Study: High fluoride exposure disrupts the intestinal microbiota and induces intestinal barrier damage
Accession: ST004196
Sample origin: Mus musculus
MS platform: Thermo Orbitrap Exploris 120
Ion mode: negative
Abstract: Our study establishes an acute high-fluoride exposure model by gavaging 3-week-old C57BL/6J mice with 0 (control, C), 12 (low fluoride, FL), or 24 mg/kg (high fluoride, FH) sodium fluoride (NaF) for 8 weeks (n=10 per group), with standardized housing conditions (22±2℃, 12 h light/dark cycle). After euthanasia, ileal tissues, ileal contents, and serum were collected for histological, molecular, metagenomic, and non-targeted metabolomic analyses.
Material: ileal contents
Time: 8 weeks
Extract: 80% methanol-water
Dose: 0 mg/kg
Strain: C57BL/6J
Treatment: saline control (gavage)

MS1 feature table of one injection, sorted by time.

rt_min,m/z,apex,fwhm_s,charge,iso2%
0.63,181.0381,5.9e5,2,-,-
0.63,807.0377,5.0e5,1,-,-
0.63,283.1043,4.4e5,3,-,-
0.63,233.0773,2.6e6,2,1,-
0.63,260.0882,1.2e6,3,-,-
0.63,187.0374,1.0e6,3,-,-
0.63,410.0122,9.0e5,2,-,-
0.63,79.9576,6.0e5,2,-,-
0.63,398.0134,5.6e5,3,-,-
0.63,673.1618,5.6e5,2,-,-
0.63,412.0090,5.0e5,2,-,-
0.63,189.0346,4.7e5,2,-,-
0.63,424.1163,4.5e5,3,-,-
0.64,167.9968,3.8e6,5,-,-
0.64,259.0124,1.5e6,5,-,-
0.64,263.0833,1.3e6,3,-,-
0.64,201.0167,9.9e5,4,-,-
0.64,252.0542,9.1e5,3,-,-
0.64,219.0980,8.4e5,2,-,-
0.64,206.0011,6.9e5,4,-,-
0.64,757.1779,6.7e5,3,-,-
0.64,385.1019,6.1e5,3,-,-
0.64,580.1636,6.0e5,3,-,-
0.64,334.0807,5.5e5,3,-,-
0.64,254.0528,5.4e5,4,-,-
0.64,265.0799,5.1e5,2,-,-
0.64,225.0546,4.7e5,3,-,-
0.64,198.0074,4.6e5,3,-,-
0.64,272.0537,3.2e6,3,1,27
0.64,203.0669,2.9e6,2,-,-
0.64,630.1199,2.7e6,2,1,21
0.64,575.0123,1.9e6,3,-,-
0.64,452.1181,1.6e6,2,1,-
0.64,324.0929,1.4e6,4,-,-
0.64,527.0873,1.2e6,2,-,-
0.64,755.1348,9.8e5,2,-,-
0.64,449.1071,9.4e5,3,-,-
0.64,275.0534,9.3e5,4,-,-
0.64,189.9884,8.3e5,4,-,-
0.64,652.1015,8.0e5,2,-,-
0.64,591.1373,7.3e5,1,-,-
0.64,880.1504,5.7e5,2,-,-
0.64,400.0457,5.2e5,4,-,-
0.64,882.1936,4.9e5,2,-,-
0.64,451.1213,4.5e5,4,-,-
0.65,399.1182,2.1e6,3,-,-
0.65,466.1225,2.0e6,3,1,-
0.65,164.8357,1.8e6,7,-,-
0.65,328.0810,1.4e6,3,-,-
0.65,130.0619,1.2e6,2,-,-
0.65,449.9978,1.2e6,3,-,-
0.65,136.0071,1.1e6,5,-,-
0.65,267.0717,1.1e6,3,-,-
0.65,515.1718,1.0e6,3,-,-
0.65,511.1600,8.9e5,1,-,-
0.65,165.0401,8.8e5,3,-,-
0.65,580.1088,8.8e5,3,-,-
0.65,596.9936,8.4e5,3,-,-
0.65,378.0636,8.3e5,3,-,-
0.65,700.0260,8.0e5,2,-,-
0.65,654.1456,7.2e5,3,-,-
0.65,381.0630,7.0e5,3,-,-
0.65,229.0116,6.9e5,3,-,-
0.65,327.0859,6.1e5,3,-,-
0.65,425.0531,2.2e6,3,-,-
0.65,632.1633,2.1e6,3,1,-
0.65,289.0690,1.8e6,3,-,-
0.65,200.9676,1.4e6,4,-,-
0.65,88.9878,9.2e5,4,-,-
0.65,436.1116,8.8e5,2,-,-
0.65,541.1554,7.8e5,3,-,-
0.65,683.1409,7.4e5,3,-,-
0.65,166.0386,7.2e5,2,-,-
0.65,298.0692,7.1e5,2,-,-
0.65,239.0341,5.6e5,5,-,-
0.65,256.9902,5.5e5,4,-,-
0.65,317.0639,4.9e5,4,-,-
0.65,623.2519,4.7e5,2,-,-
0.65,377.0842,2.4e6,3,1,34
0.65,362.0755,1.9e6,3,-,-
0.65,583.1108,1.8e6,3,1,-
0.65,183.9626,1.8e6,5,-,-
0.65,282.0508,1.8e6,2,-,-
0.65,558.1270,1.7e6,3,1,-
0.65,324.9832,1.7e6,3,-,-
0.65,347.0728,1.4e6,2,1,27
0.65,82.9718,1.3e6,4,-,-
0.65,529.1872,1.2e6,3,-,-
0.65,414.1244,1.1e6,3,-,-
0.65,112.9547,1.1e6,3,-,-
0.65,284.0440,1.1e6,6,-,-
0.65,416.1402,1.1e6,2,-,-
0.65,565.1078,7.9e5,3,-,-
0.65,581.0672,7.4e5,2,-,-
0.65,197.0217,7.2e5,6,-,-
0.65,434.0963,6.5e5,3,-,-
0.65,450.0910,5.8e5,2,-,-
0.65,80.9650,5.6e5,4,-,-
0.65,314.9930,5.5e5,5,-,-
0.65,378.1058,5.2e5,4,-,-
0.65,291.0659,5.2e5,3,-,-
0.65,532.0803,5.1e5,1,-,-
0.65,691.2403,4.7e5,2,-,-
0.65,152.0020,4.6e5,4,-,-
0.66,344.0643,3.6e6,3,1,-
0.66,80.9747,2.8e6,4,-,-
0.66,356.1188,2.6e6,2,1,-
0.66,196.0725,1.3e6,2,-,-
0.66,455.0942,1.3e6,3,-,-
0.66,302.0063,1.2e6,3,-,-
0.66,358.0915,1.0e6,4,-,-
0.66,421.0580,8.2e5,3,-,-
0.66,197.0122,8.2e5,6,-,-
0.66,195.0100,6.4e5,1,-,-
0.66,412.1086,5.8e5,2,-,-
0.66,445.1301,5.4e5,2,-,-
0.66,212.0228,5.4e5,6,-,-
0.66,472.0029,5.3e5,3,-,-
0.66,247.9901,5.3e5,3,-,-
0.66,539.1376,5.2e5,3,-,-
0.66,152.9861,5.0e5,3,-,-
0.66,302.0343,4.9e5,4,-,-
0.66,254.0435,4.8e5,1,-,-
0.66,113.0242,4.7e5,10,-,-
0.66,362.9386,4.5e5,3,-,-
0.66,269.0540,2.3e6,2,-,-
0.66,220.0822,2.1e6,3,-,-
0.66,361.0901,1.6e6,4,-,-
0.66,325.0341,1.3e6,4,-,-
0.66,250.0057,1.2e6,4,-,-
0.66,300.0084,1.1e6,3,-,-
0.66,119.0347,9.9e5,6,-,-
0.66,470.1109,7.5e5,2,-,-
0.66,508.1327,7.1e5,3,-,-
0.66,363.1053,7.0e5,3,-,-
0.66,406.0649,6.9e5,4,-,-
0.66,492.0927,6.4e5,2,-,-
0.66,316.0338,5.7e5,4,-,-
0.66,267.0913,5.7e5,3,-,-
0.66,471.9798,5.5e5,3,-,-
0.66,158.8464,4.8e5,2,-,-
0.67,149.0452,2.5e6,4,-,-
0.67,376.0905,1.8e6,3,-,-
0.67,509.0741,1.7e6,3,-,-
0.67,221.9744,1.4e6,3,-,-
0.67,191.0192,1.2e6,5,-,-
0.67,270.0647,1.1e6,2,1,-
0.67,271.0509,9.3e5,2,-,-
0.67,398.1296,9.2e5,2,-,-
0.67,459.1382,8.9e5,3,-,-
0.67,480.1015,8.2e5,3,-,-
0.67,348.9606,7.7e5,3,-,-
0.67,403.0549,7.6e5,2,-,-
0.67,379.1000,7.6e5,4,-,-
0.67,217.9795,7.4e5,6,-,-
0.67,194.0125,6.1e5,16,-,-
0.67,211.0278,5.8e5,4,-,-
0.67,468.1382,5.8e5,3,-,-
0.67,221.0598,5.6e5,1,-,-
0.67,189.0625,5.4e5,2,-,-
0.67,209.8334,5.3e5,3,-,-
0.67,227.0226,5.2e5,5,-,-
0.67,521.1277,5.0e5,3,-,-
0.67,234.0614,5.0e5,3,-,-
0.67,387.0592,4.7e5,4,-,-
0.67,260.0712,4.5e5,1,-,-
0.67,346.9648,3.5e6,3,-,-
0.67,428.1421,2.0e6,3,-,-
0.67,258.0732,1.6e6,2,-,-
0.67,205.8392,1.5e6,3,-,-
0.67,177.0401,1.4e6,4,-,-
0.67,318.0493,1.4e6,4,-,-
0.67,225.0069,9.3e5,4,-,-
0.67,330.0954,7.7e5,3,-,-
0.67,150.0228,7.0e5,1,-,-
0.67,271.9875,6.4e5,4,-,-
0.67,476.0700,6.0e5,5,-,-
0.67,298.0231,5.1e5,7,-,-
0.67,414.0814,4.6e5,1,-,-
0.68,105.0191,3.7e6,2,-,-
0.68,303.1303,3.7e6,2,1,-
0.68,329.0112,2.3e6,12,1,-
0.68,387.1066,2.0e6,1,-,-
0.68,400.9447,1.3e6,3,-,-
0.68,207.8364,1.2e6,7,-,-
0.68,366.0564,9.1e5,3,-,-
0.68,203.7987,8.6e5,2,-,-
0.68,304.1145,7.3e5,2,-,-
0.68,297.9359,6.4e5,3,-,-
0.68,450.1278,5.7e5,2,-,-
0.68,309.0391,8.7e5,2,-,-
0.68,359.0747,7.2e5,3,-,-
0.69,179.0557,2.7e6,7,-,-
0.69,471.1281,1.2e6,1,-,-
0.69,209.0662,1.1e6,2,-,-
0.69,375.0529,1.1e6,2,-,-
0.69,400.1021,8.2e5,1,-,-
0.69,312.9207,6.8e5,3,-,-
0.69,112.9713,5.2e5,8,-,-
0.69,196.0280,4.7e5,4,-,-
0.69,217.0826,3.2e6,2,-,-
0.69,155.0016,3.0e6,6,-,-
0.69,231.0982,2.8e6,2,-,-
0.69,415.1017,2.7e6,2,1,-
0.69,286.0152,2.6e6,1,-,-
0.69,476.1261,2.5e6,2,1,-
0.69,388.1101,2.4e6,1,1,-
0.69,202.9973,2.4e6,2,-,-
0.69,163.0608,2.3e6,1,-,-
0.69,291.0035,1.8e6,2,-,-
0.69,300.0572,1.8e6,2,-,-
0.69,187.1085,1.5e6,2,-,-
0.69,201.0346,1.4e6,1,-,-
0.69,351.0561,1.3e6,2,-,-
0.69,411.0899,1.0e6,1,-,-
0.69,368.0757,1.0e6,2,-,-
0.69,248.0770,1.0e6,2,-,-
0.69,288.0121,9.6e5,1,-,-
0.69,204.9944,9.5e5,2,-,-
0.69,284.0538,9.5e5,1,-,-
0.69,491.0639,8.9e5,2,-,-
0.69,350.1083,8.8e5,2,-,-
0.69,468.0667,8.8e5,1,-,-
0.69,416.0856,8.5e5,2,-,-
0.69,550.1628,7.6e5,1,-,-
0.69,294.0310,7.5e5,1,-,-
0.69,336.0255,6.6e5,1,-,-
0.69,188.0560,6.6e5,5,-,-
0.69,313.0337,6.2e5,2,-,-
0.69,361.0621,5.8e5,2,-,-
0.69,330.1299,5.4e5,1,-,-
0.69,288.0849,5.3e5,1,-,-
0.69,217.1189,5.2e5,1,-,-
0.69,172.0612,5.0e5,2,-,-
0.69,202.0288,5.0e5,1,-,-
0.69,192.0332,5.0e5,1,-,-
0.69,362.0211,4.9e5,2,-,-
0.69,240.0640,4.8e5,1,-,-
0.69,443.1156,4.6e5,1,-,-
0.69,150.0419,4.5e5,1,-,-
0.70,302.0988,3.4e6,2,1,-
0.70,334.0456,2.8e6,1,-,-
0.70,321.0823,2.5e6,2,-,-
0.70,353.0828,2.4e6,2,-,-
0.70,314.0736,2.3e6,2,-,-
0.70,173.0564,2.1e6,2,-,-
0.70,239.0435,2.0e6,1,-,-
0.70,75.0086,1.7e6,10,-,-
0.70,309.0140,1.7e6,2,-,-
0.70,230.0162,1.5e6,2,-,-
0.70,357.0303,1.5e6,1,-,-
0.70,323.0291,1.3e6,1,-,-
0.70,402.0703,1.3e6,2,-,-
0.70,168.0177,1.2e6,2,-,-
0.70,115.0034,1.2e6,2,-,-
0.70,144.0299,1.2e6,2,-,-
0.70,224.0229,1.1e6,2,-,-
0.70,389.9787,9.6e5,2,-,-
0.70,124.0148,9.5e5,2,-,-
0.70,116.0714,9.5e5,3,-,-
0.70,424.1081,8.2e5,1,-,-
0.70,245.1139,8.2e5,3,-,-
0.70,348.0458,8.1e5,3,-,-
0.70,332.1093,8.1e5,2,-,-
0.70,231.9408,7.7e5,12,-,-
0.70,183.0156,7.4e5,2,-,-
0.70,361.0201,7.3e5,1,-,-
0.70,206.0488,7.3e5,2,-,-
0.70,281.0538,7.3e5,1,-,-
0.70,385.1107,7.2e5,1,-,-
0.70,376.1350,7.2e5,2,-,-
0.70,371.0945,6.8e5,2,-,-
0.70,229.0828,6.6e5,1,-,-
0.70,241.0407,6.4e5,2,-,-
0.70,388.0547,5.8e5,2,-,-
0.70,204.0873,5.8e5,2,-,-
0.70,223.0752,5.6e5,2,-,-
0.70,414.0687,5.6e5,1,-,-
0.70,315.0496,5.6e5,1,-,-
0.70,316.0155,5.5e5,4,-,-
0.70,276.9126,5.2e5,2,-,-
0.70,261.0724,5.2e5,3,-,-
0.70,248.1134,4.7e5,2,-,-
0.70,342.1157,4.5e5,1,-,-
0.70,314.0173,2.7e6,2,-,-
0.70,224.9792,2.6e6,2,-,-
0.70,187.0721,1.4e6,2,-,-
0.70,391.1031,1.3e6,2,-,-
0.70,226.9762,9.4e5,2,-,-
0.70,266.0624,7.9e5,2,-,-
0.70,312.0581,6.1e5,1,-,-
0.70,320.0437,6.1e5,2,-,-
0.70,216.0987,5.2e5,3,-,-
0.70,437.1401,5.1e5,2,-,-
0.70,116.0350,4.8e5,6,-,-
0.70,164.0383,4.6e5,8,-,-
0.71,354.1033,7.0e5,3,-,-
0.71,251.0776,5.9e5,10,-,-
0.71,286.9692,4.8e5,2,-,-
0.71,129.0191,7.4e5,11,-,-
0.71,218.0665,7.4e5,3,-,-
0.72,174.0404,1.1e6,3,-,-
0.72,92.9278,3.1e6,4,-,-
0.72,94.9249,2.0e6,4,-,-
0.72,221.9508,2.0e6,5,-,-
0.72,154.0619,8.5e5,8,-,-
0.72,253.9987,6.8e5,2,-,-
0.72,295.9832,6.7e5,2,-,-
0.72,189.9885,6.6e5,8,-,-
0.72,232.0465,6.4e5,7,-,-
0.73,180.0662,2.0e6,3,-,-
0.73,238.0248,1.4e6,2,-,-
0.73,148.0435,1.0e6,6,-,-
0.73,257.9273,6.5e5,4,-,-
0.73,368.9467,4.9e5,5,-,-
0.73,154.9184,4.8e5,5,-,-
0.73,357.9970,4.7e5,4,-,-
0.73,383.1211,4.5e5,2,-,-
0.73,248.0534,4.5e5,5,-,-
0.74,87.0086,3.8e6,4,-,-
0.74,119.9467,5.4e5,4,-,-
0.74,197.9395,5.6e5,6,-,-
0.74,328.9620,4.8e5,6,-,-
0.74,239.9241,4.5e5,6,-,-
0.75,290.0625,1.9e6,4,-,-
0.75,187.8606,7.2e5,4,-,-
0.75,208.9846,1.3e6,5,-,-
0.76,102.9566,9.0e5,10,-,-
0.76,128.0351,3.5e6,5,1,-
0.76,246.9774,1.3e6,9,-,-
0.77,227.0669,9.7e5,9,1,-
0.77,257.9720,8.1e5,6,-,-
0.77,339.0494,7.2e5,6,-,-
0.77,243.9563,2.2e6,8,-,-
0.77,265.9945,4.5e5,9,-,-
0.78,273.0723,2.0e6,9,1,-
0.79,352.0810,6.7e5,7,-,-
0.79,160.0612,6.0e5,6,-,-
0.79,191.9944,9.1e5,8,-,-
0.80,310.1137,6.1e5,4,-,-
0.81,458.0600,1.1e6,11,1,-
0.82,112.9854,1.7e6,11,-,-
0.83,287.9849,8.4e5,11,1,12
0.83,214.0329,4.6e5,9,-,-
0.84,391.9953,1.7e6,11,-,-
0.84,172.9580,4.9e5,9,-,-
0.87,195.8105,1.2e6,6,-,-
0.87,332.9781,5.2e5,10,-,-
0.88,75.0086,1.8e6,4,-,-
0.88,197.8076,1.6e6,6,-,-
0.88,540.0530,1.2e6,5,-,-
0.88,389.9797,7.8e5,8,-,-
0.89,199.8046,7.5e5,6,-,-
0.89,170.9423,5.2e5,5,-,-
0.89,138.9704,5.1e5,10,-,-
0.90,224.0230,3.1e6,3,1,5
0.90,235.9257,8.4e5,6,-,-
0.91,388.0545,1.4e6,3,1,-
0.91,208.0281,8.4e5,4,1,7
0.91,190.9281,7.9e5,7,-,-
0.92,351.0560,1.3e6,3,1,-
0.92,404.0316,4.5e5,3,-,-
0.93,75.0086,2.0e6,6,-,-
0.93,203.0670,3.3e6,2,1,-
0.93,262.0014,1.3e6,2,1,-
0.93,150.0418,9.5e5,1,-,-
0.93,344.9779,4.8e5,1,-,-
0.93,126.9526,4.5e5,3,-,-
0.94,217.0826,1.9e6,2,1,-
0.94,281.9854,1.2e6,1,-,-
0.94,194.9965,5.9e5,17,-,-
0.94,227.9639,5.3e5,7,-,-
0.94,187.1084,6.4e5,2,-,-
0.94,205.0284,6.2e5,2,-,-
0.94,235.0082,5.9e5,2,-,-
0.94,286.9699,5.8e5,3,-,-
0.94,301.0419,5.6e5,2,-,-
0.94,293.9733,5.0e5,3,-,-
0.94,252.0179,4.5e5,6,-,-
0.95,313.0420,3.4e6,1,1,-
0.95,210.0438,3.2e6,2,1,6
0.95,231.0982,1.9e6,2,-,-
0.95,101.0242,1.6e6,8,-,-
0.95,378.0715,1.4e6,1,-,-
0.95,411.0896,1.3e6,1,1,-
0.95,410.0072,9.2e5,2,-,-
0.95,271.9899,9.1e5,3,1,-
0.95,406.0111,8.7e5,4,-,-
0.95,295.0596,8.4e5,2,-,-
0.95,399.1258,8.3e5,2,-,-
0.95,458.1150,7.8e5,1,1,-
0.95,415.9960,7.6e5,2,-,-
0.95,268.0490,6.7e5,2,-,-
0.95,373.0561,6.7e5,1,-,-
0.95,116.0351,6.5e5,3,-,-
0.95,385.1105,5.5e5,1,-,-
0.95,374.0397,4.9e5,1,-,-
0.95,403.9955,4.8e5,2,-,-
0.95,180.0332,3.6e6,2,-,-
0.95,321.0821,3.4e6,2,1,-
